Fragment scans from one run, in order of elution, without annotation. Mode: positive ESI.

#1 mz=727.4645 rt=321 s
89.0111 115 | 133.0482 98 | 160.9895 116 | 186.9637 102 | 195.0587 278 | 196.0566 90 | 337.0981 125 | 385.7843 88 | 423.1783 94 | 437.1955 141 | 724.4620 106 | 725.2484 98 | 725.5063 107 | 727.4649 9999

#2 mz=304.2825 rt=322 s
91.0066 9999 | 92.0113 748 | 212.2106 9740 | 213.2139 2778 | 304.2845 9320

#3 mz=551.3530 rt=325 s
95.9963 101 | 126.9941 101 | 128.9150 110 | 134.9648 279 | 184.0425 335 | 188.0347 164 | 195.0587 1348 | 196.0625 249 | 199.0629 106 | 287.1348 118 | 304.9590 151 | 337.0885 142 | 465.2453 160 | 548.3939 115 | 549.4059 119 | 551.3525 9999

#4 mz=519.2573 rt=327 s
104.0598 179 | 104.9484 184 | 160.9841 221 | 162.9699 100 | 163.0083 190 | 176.0397 128 | 184.0436 368 | 193.0702 107 | 195.0587 352 | 316.9312 124 | 438.1985 100 | 516.2012 99 | 517.3666 6337 | 519.2565 9999

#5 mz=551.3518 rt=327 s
110.0136 231 | 134.9640 384 | 138.0259 306 | 195.0587 2778 | 320.2414 226 | 363.1559 198 | 465.2354 184 | 483.2574 187 | 548.4088 242 | 549.3904 234 | 551.3522 9999

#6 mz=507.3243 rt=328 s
107.9240 236 | 109.0245 265 | 120.9499 254 | 134.9630 349 | 160.9832 378 | 176.9858 254 | 195.0576 2429 | 196.0572 211 | 224.1013 228 | 225.1009 228 | 227.0364 196 | 232.0651 320 | 293.0412 193 | 301.1585 294 | 320.2387 271 | 337.0965 196 | 343.2090 297 | 505.3256 193 | 505.3880 289 | 507.3242 9999

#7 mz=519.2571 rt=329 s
128.9109 90 | 160.0414 119 | 176.9815 92 | 195.0577 184 | 196.0609 92 | 207.0656 88 | 237.0847 106 | 238.1155 94 | 251.1107 107 | 307.0880 110 | 363.1610 101 | 437.1928 109 | 463.2079 112 | 503.2256 96 | 517.2488 94 | 517.3666 2544 | 519.2576 9999

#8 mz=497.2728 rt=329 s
104.9496 634 | 134.9645 586 | 162.9992 461 | 186.9643 455 | 195.0599 1490 | 196.0605 575 | 370.1731 461 | 385.1374 568 | 441.2064 2363 | 497.2734 9999

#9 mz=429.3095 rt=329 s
104.9473 1189 | 160.9837 539 | 163.0478 472 | 182.9225 572 | 186.9629 1167 | 195.0532 428 | 262.9612 461 | 324.3047 534 | 387.1859 378 | 429.3108 9999

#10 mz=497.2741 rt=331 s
128.9138 189 | 134.9631 208 | 156.9516 183 | 160.9848 230 | 176.0328 189 | 195.0588 980 | 242.2327 186 | 385.1579 208 | 438.2138 400 | 441.2090 1824 | 442.2096 849 | 495.2288 217 | 497.2748 9999

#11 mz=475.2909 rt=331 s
120.9472 189 | 134.9679 207 | 160.0437 220 | 160.9823 345 | 174.9808 284 | 186.9630 183 | 195.0588 558 | 251.0238 8935 | 252.0267 1227 | 253.0230 191 | 265.0868 183 | 269.0309 183 | 307.0926 9999 | 308.0954 1509 | 309.1907 435 | 363.1599 7314 | 364.1603 1947 | 419.2229 720 | 473.3383 2494

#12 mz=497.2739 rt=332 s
123.0001 201 | 134.9656 190 | 186.9608 172 | 195.0566 565 | 249.0977 167 | 351.1626 161 | 364.1709 167 | 441.2088 3432 | 442.2151 920 | 443.2150 182 | 494.3382 201 | 495.2990 126 | 497.2731 9999

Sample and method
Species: Pseudomonas fluorescens
Mass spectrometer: impact HD
Run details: extract: 50% methanol in water; time: day 4; material: ground coffee culture extract
Project: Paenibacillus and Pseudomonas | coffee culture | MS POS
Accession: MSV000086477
